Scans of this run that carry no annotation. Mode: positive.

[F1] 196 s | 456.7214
425.220:100 436.212:92 425.726:41 233.070:26 436.712:26 251.080:25 207.053:16 277.094:14 414.197:13 218.100:13 426.229:11 306.149:10 189.040:9 348.159:9 392.184:8 437.207:6 428.225:6 370.171:5 284.134:5 365.143:5 240.113:5 303.115:5

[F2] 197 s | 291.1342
291.138:100 233.075:57 240.112:56 232.062:27 220.094:27 251.058:26 251.078:25 223.025:25 263.188:23 281.146:20 181.052:19 163.026:16 196.056:15 216.121:15 176.900:15 283.051:12 189.043:6 220.161:5 219.172:3

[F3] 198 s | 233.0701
96.081:100 196.095:92 133.974:77 160.959:45

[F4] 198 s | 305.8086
277.095:100 251.081:57 240.109:53 233.068:45 218.101:31 207.054:29 284.138:27 196.084:27 152.059:24 189.041:22 262.123:21 303.113:17 161.062:16 259.084:15 293.146:13 133.084:12 174.073:9 271.129:8 278.097:8 263.108:7 216.061:6 205.096:6

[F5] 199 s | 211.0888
149.059:100 194.947:14 105.034:14 153.104:13 169.202:12 174.977:9

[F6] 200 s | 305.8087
251.010:100 277.019:78 206.992:64 218.037:61 233.008:58 183.022:47 235.009:39 262.051:38 221.009:35 188.996:32 295.030:30 292.060:28 126.020:28 284.057:26 174.023:25 259.014:24 225.013:21 303.021:21 151.000:21 226.024:20 271.049:20 274.915:19

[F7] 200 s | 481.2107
458.100:100 447.110:36 233.004:24 277.017:24 251.011:24 450.121:20 436.089:16 459.101:15 206.993:13 479.112:12 449.117:11 460.088:9 188.987:9 479.142:7 370.073:6 303.034:6 321.030:6 448.116:6 269.016:5 240.048:5 90.031:5 392.079:5

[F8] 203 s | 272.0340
169.049:100 261.025:78 151.038:73 243.017:72 225.007:17 152.043:14 206.991:13 217.036:12 262.033:8 244.019:5 170.051:5 199.023:5 232.026:5 163.001:4 207.062:4 181.014:3 237.029:3 255.036:3 226.013:3 245.031:3 138.990:3 215.990:3

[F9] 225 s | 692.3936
133.086:100 177.111:54 692.387:42 89.058:28 327.205:24 221.139:17 87.043:16 309.197:16 265.166:11 175.096:11 441.269:11 243.158:11 178.112:10 283.180:9 133.110:8 582.386:8 689.901:7 209.076:7 102.064:7 420.249:7 503.296:7 485.326:7

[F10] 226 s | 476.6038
133.085:100 89.057:56 177.111:45 221.137:18 283.175:14 155.102:9 131.067:7 175.101:7 90.063:7 117.090:6 371.224:6 466.313:5 239.146:5 124.091:5 309.188:5 202.092:5 190.116:4 316.841:4 305.836:4 113.060:4 135.096:4 351.342:4

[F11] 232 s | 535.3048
133.085:100 89.056:37 177.108:35 117.086:35 464.881:28 533.294:26 353.214:22 397.358:22 415.254:21 89.090:20 347.276:20 341.396:19 131.058:19 188.126:18 167.070:17 529.832:17 155.093:17 95.046:16 483.291:16 503.330:16 505.275:16 292.034:16

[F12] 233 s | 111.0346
88.022:100 99.009:20 80.927:14 107.141:11

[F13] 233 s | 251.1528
234.950:100 198.928:50 234.981:40 232.005:39 99.040:36 85.096:36 203.921:36 233.148:35 210.948:33 232.929:26 216.942:25 194.098:14

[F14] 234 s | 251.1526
234.959:100 198.927:40 113.097:24 209.963:23 149.918:21 220.940:18 191.068:16 216.945:16 208.071:16 235.003:16 202.958:15 233.156:15 94.061:15 137.057:11 151.976:11 235.074:7 231.930:5

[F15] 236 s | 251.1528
234.951:100 213.072:35 196.900:31 197.022:29 191.093:27 155.066:27 198.932:25 211.139:23 216.942:21 133.062:19 173.984:18 245.966:16

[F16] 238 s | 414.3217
366.874:100 262.875:78 333.141:77 181.050:74 258.102:66 379.109:61 139.109:60 359.881:59 405.052:58 370.880:57 393.884:55 99.992:55 330.111:54 326.213:54 339.223:50 115.077:43 217.159:43 384.429:40 303.109:39 234.182:38 407.839:38 352.867:36

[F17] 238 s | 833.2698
175.035:100 453.152:65 221.145:48 467.159:45 207.065:45 439.147:42 831.272:37 187.152:36 420.096:34 517.150:34 689.092:33 347.110:32 364.051:32 129.065:32 808.840:31 639.216:31 702.365:30 635.214:30 817.152:30 341.139:29 604.045:29 242.161:28

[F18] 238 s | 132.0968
86.091:100

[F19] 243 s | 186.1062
106.062:100 143.086:71 182.079:64 84.976:52 161.999:34 143.994:31 163.968:22

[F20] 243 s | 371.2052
285.167:100 311.153:39 261.108:39 154.071:37 197.109:37 147.076:31 351.368:31 227.037:29 332.077:28 264.079:28 199.127:26 225.101:26 106.062:26 369.412:26 167.141:26 355.186:25 230.033:23 332.902:23 320.031:23 307.080:22 318.262:21 129.054:21

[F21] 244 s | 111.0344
88.022:100 97.027:62 99.012:37 79.017:35 92.941:20 74.973:18

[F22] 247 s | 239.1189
163.075:100 105.033:52 230.928:19 93.072:19 174.997:16 117.090:15 164.077:15 194.908:14 179.070:11 199.939:10 165.976:3

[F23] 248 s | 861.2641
175.031:100 859.525:99 207.064:88 709.574:51 811.536:49 753.736:48 637.227:45 657.246:43 831.058:43 859.289:43 480.113:41 170.107:41 505.746:41 549.020:38 105.067:38 111.054:37 241.046:36 95.120:35 277.172:35 323.049:35 802.790:35 205.044:34

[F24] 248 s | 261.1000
222.928:100 135.078:87 90.053:68 255.088:65 137.097:58 243.015:57 173.095:49 208.911:31 244.221:27 252.070:18

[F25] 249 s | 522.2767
507.495:100 498.494:39 306.157:39 103.074:35 519.297:35 438.354:32 489.820:32 249.174:31 512.033:31 221.137:29 496.591:29 176.148:29 432.101:28 479.243:28 304.837:27 233.073:27 133.086:27 85.061:26 401.843:26 506.827:25 251.123:25 520.193:24

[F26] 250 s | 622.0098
133.086:100 327.209:62 177.114:61 221.142:60 250.938:51 265.154:51 277.089:51 222.139:48 164.105:48 562.165:48 601.353:47 115.959:45 566.953:45 332.945:44 267.939:44 611.977:43 173.075:42 153.090:41 250.895:40 358.049:40 464.872:40 540.003:40

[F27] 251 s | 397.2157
89.058:100 265.977:58 265.879:47 103.077:45 194.120:45 331.055:44 275.166:42 395.145:42 352.979:39 105.080:38 341.246:38 242.141:37 143.099:34 272.128:33 117.091:33 204.078:32 251.073:32 394.876:31 183.094:30 199.092:30 215.927:29 293.900:27

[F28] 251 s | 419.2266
103.075:100 417.231:39 417.150:37 202.117:35 416.758:26 147.103:26 402.181:19 230.136:19 301.069:19 381.777:17 398.874:17 297.190:16 327.199:16 162.114:15 151.084:15 319.694:15 297.096:15 416.730:15 191.129:15 168.068:15 213.113:14 323.131:14

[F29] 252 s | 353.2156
351.229:100 250.176:93 245.114:77 295.174:73 308.901:59 243.936:58 289.952:57 258.863:49 259.161:25 336.943:9

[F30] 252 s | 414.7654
103.074:100 177.112:36 246.139:20 117.096:20 147.101:17 307.165:17 386.854:16 140.097:16 290.174:16 129.068:16 202.114:16 175.080:15 161.115:15 321.219:13 337.391:13 165.117:13 329.171:13 329.209:13 371.758:12 398.870:12 237.148:12 386.890:11

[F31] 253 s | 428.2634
103.074:100 89.058:65 147.105:62 426.274:44 177.107:44 219.161:40 331.904:39 175.106:37 145.087:35 195.062:32 227.126:31 392.820:31 408.229:31 251.076:30 411.302:30 400.898:29 301.907:28 118.091:28 367.219:28 299.202:26 422.246:25 99.081:25

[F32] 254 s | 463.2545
103.076:100 147.102:62 460.792:47 460.769:34 117.090:23 460.264:21 461.291:21 133.084:16 161.117:15 438.061:12 302.159:11 246.140:11 210.121:10 135.104:10 89.064:10 182.104:10 240.142:10 257.082:10 177.114:10 180.104:10 308.917:10 450.505:10

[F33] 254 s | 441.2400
103.078:100 438.778:83 160.089:56 175.141:54 147.096:50 224.134:45 177.111:44 221.072:43 165.089:42 233.069:41 117.091:40 207.106:39 410.769:38 307.372:37 321.699:36 381.124:36 363.131:35 280.133:34 213.106:31 153.093:31 340.392:31 231.111:31

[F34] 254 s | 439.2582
103.072:100 133.086:84 117.090:71 177.109:63 183.142:52 246.150:50 235.156:46 313.139:46 406.105:45 184.117:41 377.882:40 403.227:40 404.939:38 295.154:38 304.182:38 360.201:37 213.110:37 147.109:37 160.090:36 420.909:35 180.111:35 251.088:34

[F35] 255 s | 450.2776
103.074:100 448.261:72 133.083:47 147.103:41 448.756:35 117.088:34 89.060:34 349.199:27 215.143:26 177.108:25 448.307:25 367.239:22 312.838:22 373.223:22 184.116:21 309.200:21 162.102:20 234.114:19 132.110:18 281.152:18 389.991:18 239.145:18

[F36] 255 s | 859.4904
429.113:100 316.032:88 844.294:83 856.597:79 841.492:75 485.254:72 592.738:69 363.975:69 574.842:69 413.127:66 536.701:65 695.157:65 362.054:64 179.070:61 281.175:58 403.064:58 767.282:55 403.139:54 541.859:54 855.638:53 560.914:49 402.095:48

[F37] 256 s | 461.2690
103.075:100 117.090:83 147.108:38 209.136:37 297.183:25 151.088:23 188.106:22 221.140:21 184.117:20 268.158:19 180.106:18 444.522:18 224.127:17 380.238:16 233.135:16 178.113:15 458.921:15 89.058:15 387.709:14 288.162:14 445.878:14 458.171:14

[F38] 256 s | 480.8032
103.074:100 147.102:59 104.078:48 191.126:42 195.111:35 177.117:34 117.092:31 151.085:31 348.904:30 148.101:28 202.118:25 400.666:22 193.080:21 348.376:21 301.159:20 396.991:20 89.063:19 133.088:19 460.177:18 89.100:18 364.165:18 461.279:18

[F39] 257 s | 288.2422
252.233:100 270.242:24 86.058:12 222.222:12 283.916:11 122.099:10 211.877:10 231.068:9 265.015:9 253.241:9 251.911:8 186.186:8 84.050:8 245.030:8 250.223:7 234.225:7 264.038:7 253.281:7 106.088:7 207.244:7 223.219:7 260.917:6

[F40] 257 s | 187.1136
187.118:100 187.420:4 187.087:2

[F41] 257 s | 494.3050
147.100:100 103.074:92 492.789:58 133.084:54 492.294:47 161.114:40 117.089:33 177.113:30 89.059:23 297.190:18 224.131:15 271.147:15 283.184:14 104.076:12 234.156:11 140.094:11 129.087:11 158.091:11 199.101:10 429.261:10 191.130:9 311.894:9

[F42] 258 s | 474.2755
103.073:100 147.102:52 177.108:48 432.319:38 471.201:37 115.075:33 336.138:33 117.095:32 429.312:31 187.126:30 227.141:30 380.338:29 471.168:28 173.102:28 133.085:27 104.079:26 251.078:26 131.105:24 319.105:24 451.902:24 165.055:24 377.363:24

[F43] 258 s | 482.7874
103.075:100 133.086:34 177.109:31 191.120:19 269.133:16 352.878:15 117.090:15 89.063:14 315.059:13 147.097:12 187.112:12 448.755:12 332.878:11 131.091:11 256.880:11 290.167:11 376.301:11 279.177:11 281.195:10 282.184:10 398.838:10 447.953:10

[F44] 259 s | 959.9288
896.209:100 659.479:67 607.148:65 693.361:64 177.110:63 373.815:63 420.991:63 895.258:61 917.284:61 792.467:58 866.480:57 187.111:52 339.121:51 839.185:51 305.052:50 331.120:47 367.151:47 957.828:47 400.172:45 870.863:44 310.164:43 387.822:41

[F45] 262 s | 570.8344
177.109:100 103.076:93 133.085:90 147.099:86 191.131:51 89.058:35 570.843:35 447.251:28 422.794:26 117.088:24 310.191:24 371.227:24 275.172:23 179.061:23 253.150:22 263.184:22 375.092:20 371.138:20 297.107:20 307.168:19 209.125:19 428.263:18

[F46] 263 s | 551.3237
551.317:100 147.099:39 177.108:31 89.059:23 539.845:23 265.169:22 452.997:21 196.079:20 133.087:20 117.097:18 103.075:18 526.988:18 456.835:18 549.301:17 548.841:16 265.117:16 102.068:16 277.091:16 486.798:16 441.375:15 327.217:15 534.316:15

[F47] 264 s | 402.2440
103.073:100 117.090:91 133.089:44 224.126:42 177.112:41 191.123:37 235.147:37 173.092:32 251.083:32 147.097:32 216.137:31 223.150:27 203.117:26 172.106:26 196.119:25 341.223:25 231.136:24 268.951:23 304.843:23 269.836:22 179.128:22 111.052:22

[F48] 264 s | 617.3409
133.085:100 103.076:75 147.100:62 614.887:53 177.112:47 221.136:42 615.384:40 89.056:24 254.138:24 249.167:21 87.042:19 117.092:19 146.093:19 614.347:17 161.113:17 327.207:16 243.123:16 367.020:16 219.121:15 102.067:15 400.040:14 190.123:14

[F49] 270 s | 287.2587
226.216:100 270.240:13 227.219:10

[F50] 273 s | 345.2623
226.216:100 227.219:15

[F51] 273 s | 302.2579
266.247:100 267.249:21 236.235:13 226.214:10 284.261:9 264.232:7 183.172:7 285.261:4 265.233:4 249.224:3 248.243:3 234.221:3 109.100:3 125.130:3 284.218:2 246.220:2 84.079:2 95.083:2

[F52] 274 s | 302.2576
266.247:100 267.252:26 236.235:24 284.257:21 183.175:14 264.231:9 237.240:9 113.059:7 248.235:5 246.219:4 276.915:4 226.210:4 295.025:4 249.225:4 235.225:3 247.224:3 81.070:3 164.988:3 165.162:2 266.312:2 97.101:2 241.104:2

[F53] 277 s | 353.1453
330.907:100 118.100:65 89.059:63 272.864:62 193.064:61 159.107:60 255.090:60 287.075:56 350.171:55 109.097:49 324.911:49 351.240:49 333.206:48 290.885:45 341.367:41 334.214:35 325.404:34 307.254:32 294.919:31 326.915:31 265.090:23 331.881:23

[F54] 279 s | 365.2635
307.270:100 262.213:78 240.234:58 263.210:33 103.069:26 221.061:23 291.107:23 143.108:22 89.060:21 131.074:21 195.097:21 335.894:21 321.312:21 165.062:20 241.228:20 258.980:20 358.182:20 139.046:20 279.113:20 224.120:19 285.177:19 305.116:19

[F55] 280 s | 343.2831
240.232:100 241.233:15

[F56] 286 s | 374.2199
372.219:100 242.285:96 160.993:88 103.073:81 148.085:76 221.115:73 233.069:70 247.118:70 215.175:67 365.676:63 197.156:62 358.890:58 305.127:55 367.186:54 335.857:51 221.075:49 291.103:47 266.817:42

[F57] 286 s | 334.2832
316.280:100 280.260:68 243.886:58 286.895:50 134.997:49 233.223:49 95.084:47 298.265:47 280.296:46 329.926:44 93.073:43 269.020:41 141.072:36 309.142:35 315.264:34 205.126:32 250.250:31 107.085:30 311.943:30 99.084:24 125.130:23 263.279:23

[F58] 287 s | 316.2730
280.263:100 298.273:31 250.251:28 281.267:16 299.273:8 260.241:7 278.244:6 251.252:4 197.190:3 248.241:3 263.244:3 262.250:3 282.267:2

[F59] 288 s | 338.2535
261.004:100 301.377:76 269.924:72 153.084:68 200.201:63 258.895:53 318.292:48 285.956:46 277.207:42 257.099:36 321.720:20

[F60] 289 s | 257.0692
205.175:100 130.999:72 242.160:48 235.093:30

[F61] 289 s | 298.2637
280.262:100 281.266:25 250.252:10 290.915:7 281.131:7 229.916:7 85.100:6 278.242:6 251.248:6 281.311:5 203.855:5 263.233:5 268.265:5 280.902:5 123.115:4 214.214:4 248.231:4 278.928:3 112.075:3

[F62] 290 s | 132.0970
132.100:100 113.956:27 115.043:22 86.095:13

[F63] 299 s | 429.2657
387.234:100 296.836:78 409.019:75 253.849:64 201.106:60 311.204:60 276.172:59 368.859:59 310.907:51 177.109:50 269.135:50 400.173:47 420.234:46 339.376:43 119.078:38 398.124:36 388.892:34 385.181:33 409.858:24 252.109:15 254.121:14 145.820:12

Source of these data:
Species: Homo sapiens
Acquired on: maXis
Preparation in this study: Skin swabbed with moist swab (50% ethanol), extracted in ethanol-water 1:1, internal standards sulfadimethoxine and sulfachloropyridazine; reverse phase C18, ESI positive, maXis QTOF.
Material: facial skin swab
Method: C18 reverse phase, ESI positive, maXis
Extract: ethanol-water 1:1
Clinical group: healthy
Data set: Shiseido skin samples
